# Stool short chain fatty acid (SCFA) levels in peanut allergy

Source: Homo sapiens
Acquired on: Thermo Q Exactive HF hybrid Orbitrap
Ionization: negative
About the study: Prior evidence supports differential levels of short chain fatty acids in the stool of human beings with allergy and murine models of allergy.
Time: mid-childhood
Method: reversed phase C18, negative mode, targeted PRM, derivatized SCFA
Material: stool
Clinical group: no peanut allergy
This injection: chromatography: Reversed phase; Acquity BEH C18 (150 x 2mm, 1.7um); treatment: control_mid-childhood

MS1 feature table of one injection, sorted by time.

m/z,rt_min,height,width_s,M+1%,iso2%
235.8629,8.58,8.4e3,2,-,-
180.9293,8.58,5.4e3,10,-,-
297.1167,8.58,4.3e3,7,-,-
375.8442,8.58,4.0e3,16,-,-
379.8210,8.58,3.8e3,7,-,-
290.8987,8.58,3.6e3,14,-,-
298.1564,8.58,1.1e4,60,-,-
225.9153,8.58,5.5e3,57,-,-
265.9106,8.59,2.1e4,60,-,-
304.9176,8.59,6.7e3,22,-,-
213.1128,8.59,5.7e3,7,-,-
350.8585,8.59,5.4e3,57,-,-
255.1238,8.59,4.4e3,13,-,-
241.9135,8.59,3.8e3,10,-,-
157.8714,8.59,6.1e3,3,-,-
169.8328,8.60,1.1e4,57,-,-
324.9426,8.60,4.3e3,24,-,-
274.9603,8.60,4.1e3,15,-,-
208.9605,8.60,4.0e3,9,-,-
196.9464,8.60,1.3e4,9,-,-
345.8643,8.61,3.6e3,12,-,-
305.9178,8.61,6.4e3,21,-,-
171.8311,8.61,4.6e3,15,-,-
183.0268,8.62,4.4e3,44,-,-
247.0836,8.62,4.2e3,2,-,-
226.9273,8.64,8.7e3,59,-,-
226.9177,8.64,8.0e3,59,-,-
447.2215,8.64,5.2e3,13,-,-
291.8651,8.64,3.9e3,19,-,-
367.9066,8.65,5.3e3,58,-,-
287.9128,8.65,4.1e3,5,-,-
222.0517,8.65,1.6e4,3,-,-
159.8859,8.65,4.3e3,7,-,-
355.8933,8.65,3.7e3,3,-,-
235.8614,8.65,9.5e3,5,-,-
207.8775,8.65,4.7e3,37,-,-
157.8713,8.66,7.0e3,5,-,-
223.2011,8.66,5.6e3,2,-,-
456.1277,8.67,1.9e4,3,16,-
411.8937,8.67,5.9e3,40,-,-
485.0051,8.67,2.0e4,3,-,-
487.0029,8.67,1.6e4,3,-,-
221.9208,8.67,1.1e4,4,-,-
254.8921,8.67,4.4e3,8,-,-
234.7613,8.68,7.7e3,4,-,-
230.7661,8.68,7.6e3,5,-,-
346.1368,8.68,2.0e4,3,-,-
485.9944,8.68,1.9e4,4,-,-
388.1033,8.68,1.6e4,3,-,-
196.9464,8.68,1.3e4,6,-,-
232.7637,8.68,9.8e3,4,-,-
348.1340,8.68,7.6e3,2,-,-
409.0488,8.68,5.5e3,3,-,-
311.1576,8.68,3.7e3,2,-,-
378.1477,8.69,1.5e4,3,-,-
445.0648,8.69,4.9e3,3,-,-
180.9228,8.69,4.1e3,17,-,-
268.9071,8.69,4.0e3,7,-,-
446.1352,8.69,3.9e3,2,-,-
491.0703,8.69,3.7e3,1,-,-
483.9968,8.69,2.3e4,4,-,-
373.1559,8.69,2.0e4,3,-,-
407.0509,8.69,6.8e3,3,-,-
341.1429,8.70,1.3e4,9,-,-
257.1031,8.70,1.0e4,16,-,-
324.8822,8.70,4.1e3,45,-,-
290.8987,8.70,3.9e3,13,-,-
320.8711,8.70,3.7e3,11,-,-
307.1412,8.70,4.5e3,3,-,-
325.0966,8.70,4.1e3,7,-,-
241.1323,8.71,7.2e3,3,-,-
297.8976,8.71,4.3e3,2,-,-
462.8795,8.71,3.7e3,13,-,-
167.1069,8.71,3.7e3,16,-,-
329.1431,8.72,8.2e3,6,-,-
157.8715,8.72,6.0e3,7,-,-
235.8630,8.73,8.4e3,4,-,-
380.2373,8.73,6.5e3,14,-,-
173.1176,8.73,4.8e3,40,-,-
251.1289,8.73,4.5e3,2,-,-
417.1169,8.73,3.8e3,3,-,-
365.1405,8.74,6.5e3,35,-,-
218.9700,8.74,4.1e3,9,-,-
181.9168,8.74,3.7e3,6,-,-
174.0013,8.75,5.2e3,57,-,-
198.0927,8.76,9.2e3,3,-,-
174.9965,8.76,6.8e3,11,-,-
187.8882,8.76,4.6e3,32,-,-
324.9427,8.76,4.6e3,3,-,-
217.1634,8.76,4.5e3,1,-,-
253.9035,8.76,4.3e3,27,-,-
218.9340,8.76,4.2e3,13,-,-
235.9902,8.77,9.9e3,13,-,-
327.8594,8.77,4.5e3,8,-,-
314.8508,8.77,4.9e3,37,-,-
330.8993,8.78,1.2e4,61,-,-
279.0850,8.78,9.4e3,16,-,-
207.8363,8.78,1.0e4,58,-,-
250.8874,8.78,9.7e3,60,-,-
181.0862,8.78,5.4e3,15,-,-
181.0157,8.78,5.2e3,11,-,-
365.8492,8.78,3.7e3,7,-,-
357.1743,8.79,2.1e4,7,26,-
287.9128,8.79,3.8e3,6,-,-
239.1286,8.79,3.7e3,3,-,-
169.0498,8.79,3.6e3,8,-,-
196.9463,8.79,1.3e4,1,-,-
470.1043,8.79,7.2e3,2,-,-
212.1005,8.79,7.0e3,14,-,-
393.8496,8.79,4.2e3,17,-,-
174.9256,8.79,3.8e3,12,-,-
356.1115,8.79,7.7e3,2,-,-
280.0940,8.79,4.1e3,3,-,-
278.1338,8.79,4.0e3,7,-,-
420.8414,8.81,1.5e4,60,-,-
325.9065,8.82,4.9e3,27,-,-
171.8312,8.82,4.5e3,8,-,-
157.8713,8.82,7.7e3,4,-,-
235.8615,8.83,9.9e3,21,-,-
322.1158,8.83,6.6e3,3,-,-
351.1927,8.83,2.2e4,3,19,-
305.1872,8.83,9.7e3,3,-,-
236.8777,8.83,3.6e3,8,-,-
152.9245,8.84,2.3e4,63,-,-
327.9740,8.84,1.7e4,62,-,-
205.8392,8.84,1.1e4,58,-,-
436.1087,8.84,5.6e3,2,-,-
373.1746,8.84,5.1e3,3,-,-
342.8249,8.84,4.7e3,31,-,-
154.8976,8.84,3.9e3,19,-,-
159.8859,8.84,3.7e3,11,-,-
196.9463,8.84,1.3e4,3,-,-
361.7762,8.84,1.2e4,4,-,-
343.8936,8.84,4.1e3,22,-,-
166.9816,8.84,4.1e3,2,-,-
356.8879,8.84,3.7e3,10,-,-
363.7740,8.84,1.5e4,4,-,-
365.7713,8.84,8.9e3,4,-,-
167.9740,8.84,4.4e3,2,-,-
273.1345,8.84,3.7e3,3,-,-
243.9560,8.85,3.7e3,2,-,-
465.2468,8.85,1.3e4,5,-,-
264.8809,8.85,7.9e3,3,-,-
419.2416,8.86,5.6e3,4,-,-
241.9135,8.86,3.8e3,5,-,-
207.9756,8.86,3.6e3,4,-,-
318.8750,8.86,6.6e3,50,-,-
327.1273,8.87,1.6e4,5,18,-
477.1901,8.87,4.7e3,2,-,-
255.0727,8.87,4.5e3,4,-,-
357.1380,8.87,1.8e4,7,-,-
157.8714,8.87,6.3e3,5,-,-
444.8913,8.87,5.5e3,41,-,-
257.1395,8.87,5.4e3,6,-,-
227.1286,8.88,5.4e3,11,-,-
214.8789,8.88,3.8e3,11,-,-
472.1588,8.88,1.3e4,3,23,-
174.9970,8.89,5.6e3,4,-,-
207.9840,8.89,4.0e3,12,-,-
343.1222,8.90,7.6e3,11,-,-
295.8818,8.92,4.3e3,11,-,-
235.9880,8.92,4.0e3,2,-,-
174.9143,8.92,7.0e3,21,-,-
171.8312,8.92,4.9e3,9,-,-
324.1314,8.92,4.2e3,2,-,-
392.1191,8.93,5.9e3,3,-,-
322.1409,8.94,1.4e4,3,-,-
217.1634,8.94,4.2e3,2,-,-
166.0137,8.94,4.1e3,18,-,-
261.9197,8.94,3.7e3,12,-,-
196.9464,8.94,1.4e4,7,-,-
314.1515,8.94,5.8e3,5,-,-
492.8059,8.94,4.6e3,18,-,-
385.8680,8.94,3.7e3,5,-,-
215.8681,8.95,1.5e4,60,-,-
235.9908,8.95,8.5e3,7,-,-
157.8714,8.95,7.8e3,10,-,-
174.9964,8.95,5.9e3,4,-,-
222.8989,8.95,4.7e3,58,-,-
209.8333,8.95,4.5e3,40,-,-
181.0156,8.95,4.4e3,4,-,-
304.9176,8.95,7.2e3,32,-,-
311.8520,8.95,3.9e3,22,-,-
230.9087,8.95,3.9e3,33,-,-
252.8835,8.95,3.8e3,7,-,-
371.1535,8.96,1.8e4,21,-,-
388.8789,8.96,6.5e3,29,-,-
267.8869,8.96,4.0e3,14,-,-
243.9560,8.96,3.6e3,3,-,-
464.1172,8.97,1.7e4,3,22,-
439.0954,8.97,7.0e3,3,-,-
437.0984,8.97,2.0e4,3,-,-
324.1727,8.97,1.2e4,3,-,-
469.1090,8.97,1.0e4,3,-,-
462.8795,8.97,4.1e3,12,-,-
357.1743,8.97,2.3e4,6,23,-
313.1118,8.97,5.8e3,4,-,-
498.0126,8.97,5.6e3,3,-,-
219.9229,8.97,5.6e3,3,-,-
337.8889,8.98,5.1e3,56,-,-
361.2024,8.98,3.8e3,1,-,-
457.2036,8.99,8.5e3,3,-,-
257.9086,8.99,7.2e3,11,-,-
315.8333,8.99,3.8e3,10,-,-
320.8712,8.99,3.7e3,8,-,-
237.1106,8.99,1.9e4,4,-,-
305.0984,8.99,4.7e3,4,-,-
355.8617,8.99,3.6e3,3,-,-
267.8480,9.00,6.1e3,58,-,-
180.0295,9.00,5.1e3,16,-,-
324.0734,9.00,4.9e3,2,-,-
364.0919,9.00,4.7e3,1,-,-
253.9035,9.00,4.1e3,14,-,-
267.1123,9.01,1.6e4,3,-,-
402.0897,9.01,1.5e4,3,-,-
384.0507,9.01,8.1e3,3,-,-
366.0114,9.01,8.1e3,2,-,-
234.7613,9.01,6.2e3,7,-,-
174.9963,9.01,5.5e3,5,-,-
181.0155,9.01,4.2e3,4,-,-
345.2284,9.01,3.8e3,2,-,-
364.0143,9.01,1.3e4,2,-,-
367.0007,9.01,7.8e3,4,-,-
479.0248,9.01,6.1e3,3,-,-
257.8192,9.01,4.5e3,50,-,-
356.8879,9.01,4.2e3,1,-,-
364.0822,9.01,4.1e3,1,-,-
171.1019,9.01,3.8e3,6,-,-
411.0373,9.02,1.4e4,3,-,-
344.1445,9.02,2.3e4,3,18,-
159.1017,9.02,1.0e4,14,-,-
458.1376,9.02,5.5e3,2,-,-
396.0727,9.02,5.3e3,3,-,-
364.0088,9.02,5.2e3,2,-,-
213.0149,9.03,1.3e4,23,-,-
196.9464,9.03,1.3e4,15,-,-
171.0267,9.03,4.6e3,54,-,-
294.9149,9.03,4.1e3,10,-,-
368.0400,9.03,3.8e3,2,-,-
411.8548,9.03,5.2e3,58,-,-
455.1187,9.03,5.2e3,3,-,-
180.9228,9.03,3.8e3,18,-,-
261.8510,9.04,2.5e4,60,-,-
341.1256,9.04,2.4e4,3,19,-
254.9056,9.04,5.0e3,57,-,-
273.1709,9.04,4.4e3,1,-,-
184.8891,9.04,3.8e3,7,-,-
252.8833,9.04,3.7e3,12,-,-
409.1305,9.04,3.6e3,4,-,-
322.8932,9.05,4.2e3,20,-,-
156.9244,9.05,4.0e3,20,-,-
166.0137,9.05,4.0e3,12,-,-
185.0061,9.05,3.9e3,31,-,-
327.8594,9.05,3.7e3,13,-,-
167.8359,9.05,1.3e4,56,-,-
190.9466,9.05,6.1e3,47,-,-
265.1480,9.06,4.0e3,32,-,-
280.8984,9.07,1.1e4,55,-,-
263.8894,9.07,3.7e3,7,-,-
311.0961,9.07,6.4e3,5,-,-
161.9127,9.07,3.7e3,11,-,-
262.8512,9.08,4.2e3,40,-,-
355.1587,9.08,7.7e3,12,-,-
367.1586,9.09,4.5e3,4,-,-
157.8715,9.09,5.7e3,5,-,-
171.8312,9.09,5.1e3,9,-,-
475.8376,9.09,3.7e3,4,-,-
165.8936,9.10,4.1e3,9,-,-
160.9346,9.10,8.3e3,43,-,-
219.9497,9.10,5.0e3,57,-,-
174.9256,9.11,4.0e3,12,-,-
171.1019,9.11,3.8e3,4,-,-
365.8492,9.11,3.7e3,10,-,-
157.8709,9.11,5.4e3,4,-,-
357.1744,9.12,2.1e4,5,25,-
363.8695,9.12,5.3e3,58,-,-
310.8622,9.12,4.9e3,44,-,-
355.8934,9.12,3.9e3,2,-,-
390.8745,9.12,4.8e3,54,-,-
343.8936,9.12,3.7e3,11,-,-
470.1432,9.13,1.7e4,3,-,-
401.1218,9.13,8.3e3,3,-,-
296.9977,9.13,7.7e3,3,-,-
193.9316,9.13,6.9e3,39,-,-
437.8486,9.13,4.9e3,57,-,-
397.8261,9.13,4.1e3,18,-,-
299.0265,9.13,4.0e3,2,-,-
181.0158,9.13,5.3e3,9,-,-
344.0490,9.14,7.6e3,3,-,-
324.8822,9.14,4.2e3,11,-,-
442.1483,9.14,2.4e4,3,23,-
291.1662,9.14,6.1e3,3,-,-
287.9127,9.14,4.0e3,21,-,-
308.1564,9.15,2.1e4,3,13,-
344.9792,9.15,5.6e3,6,-,-
358.1474,9.15,1.0e4,3,-,-
174.9142,9.15,4.8e3,2,-,-
325.1116,9.15,1.4e4,4,-,-
342.0512,9.15,1.1e4,3,-,-
246.1576,9.15,6.8e3,3,-,-
174.9966,9.15,6.5e3,8,-,-
285.9737,9.15,6.1e3,2,-,-
261.9198,9.15,4.0e3,8,-,-
274.8855,9.15,3.7e3,2,-,-
181.0863,9.15,3.7e3,3,-,-
235.9906,9.16,9.7e3,9,-,-
222.0517,9.16,9.2e3,3,-,-
361.8724,9.17,1.6e4,61,-,-
336.0451,9.17,4.8e3,2,-,-
385.8737,9.17,4.3e3,7,-,-
207.9843,9.17,4.3e3,11,-,-
443.0959,9.18,1.4e4,3,-,-
438.1687,9.18,1.3e4,3,-,-
262.0470,9.18,1.0e4,3,-,-
157.8714,9.18,6.8e3,6,-,-
327.1803,9.18,6.6e3,27,-,-
307.8750,9.18,4.9e3,53,-,-
183.0268,9.18,4.5e3,13,-,-
416.1344,9.18,3.9e3,2,-,-
241.9135,9.18,3.9e3,4,-,-
298.9434,9.18,3.8e3,10,-,-
253.1081,9.18,3.7e3,8,-,-
235.8629,9.19,9.1e3,2,-,-
389.8916,9.19,3.9e3,12,-,-
207.8781,9.19,3.8e3,3,-,-
174.8864,9.19,2.1e4,68,-,-
196.9213,9.19,9.5e3,59,-,-
256.8463,9.19,5.1e3,26,-,-
323.9005,9.19,4.6e3,45,-,-
227.1286,9.19,4.1e3,13,-,-
194.9053,9.19,4.1e3,3,-,-
324.9426,9.19,3.9e3,3,-,-
311.1324,9.20,2.5e4,7,18,-
483.1248,9.20,1.5e4,3,-,-
209.8333,9.20,4.2e3,5,-,-
369.8610,9.20,3.9e3,3,-,-
334.9926,9.21,1.2e4,2,-,-
355.8617,9.21,4.9e3,10,-,-
152.0343,9.21,4.1e3,4,-,-
285.1167,9.21,4.1e3,3,-,-
342.8729,9.21,4.1e3,33,-,-
184.8954,9.21,4.0e3,7,-,-
332.9949,9.21,2.0e4,2,-,-
237.1010,9.21,1.2e4,3,-,-
408.2241,9.21,1.1e4,3,-,-
157.8715,9.21,6.1e3,3,-,-
393.8495,9.21,4.7e3,5,-,-
449.0142,9.21,4.5e3,2,-,-
341.1793,9.21,4.0e3,10,-,-
296.9976,9.22,7.6e3,4,-,-
275.0750,9.22,5.4e3,2,-,-
345.8643,9.22,4.3e3,31,-,-
151.0391,9.22,1.6e4,17,-,-
329.8385,9.22,1.1e4,59,-,-
304.0916,9.22,6.6e3,3,-,-
242.8746,9.22,6.5e3,10,-,-
229.1079,9.22,4.4e3,6,-,-
180.8121,9.22,4.2e3,4,-,-
189.9205,9.22,8.8e3,59,-,-
282.1096,9.22,8.6e3,3,-,-
429.8597,9.22,7.2e3,33,-,-
454.2101,9.22,6.9e3,2,-,-
311.8336,9.22,5.7e3,47,-,-
159.9810,9.22,5.7e3,26,-,-
489.8711,9.22,5.2e3,44,-,-
234.1579,9.22,4.7e3,57,-,-
339.1099,9.23,1.9e4,3,-,-
312.1722,9.23,1.6e4,22,-,-
364.8780,9.23,5.5e3,56,-,-
290.8987,9.23,4.0e3,19,-,-
174.9143,9.23,6.3e3,5,-,-
210.9832,9.23,5.2e3,55,-,-
313.1656,9.24,2.1e4,3,-,-
232.7639,9.25,1.5e4,2,-,-
234.9117,9.25,1.5e4,5,-,-
230.7660,9.25,1.3e4,3,-,-
317.9513,9.25,1.2e4,14,-,-
233.9466,9.25,1.1e4,1,-,-
228.9026,9.25,1.7e4,2,-,-
196.9464,9.25,1.6e4,3,-,-
185.9154,9.25,1.4e4,60,-,-
420.0679,9.27,2.2e4,5,-,-
356.1479,9.28,2.5e4,3,-,-
242.4122,9.28,2.0e4,3,-,-
176.9596,9.28,2.0e4,4,-,-
232.9317,9.28,1.7e4,4,-,-
165.0549,9.28,1.3e4,4,-,-
289.1537,9.28,2.3e4,3,-,-
456.0752,9.28,2.3e4,2,-,-
386.0885,9.28,1.5e4,5,-,-
208.9341,9.29,2.6e4,81,-,-
321.1765,9.29,2.5e4,5,-,-
348.0891,9.29,2.1e4,4,-,-
377.2392,9.29,2.1e4,5,-,-
332.9220,9.29,2.0e4,9,-,-
254.9169,9.29,2.0e4,3,-,-
339.0529,9.29,1.9e4,5,-,-
362.0902,9.30,2.2e4,4,-,-
320.8909,9.30,2.1e4,34,-,-
224.9989,9.30,2.0e4,5,-,-
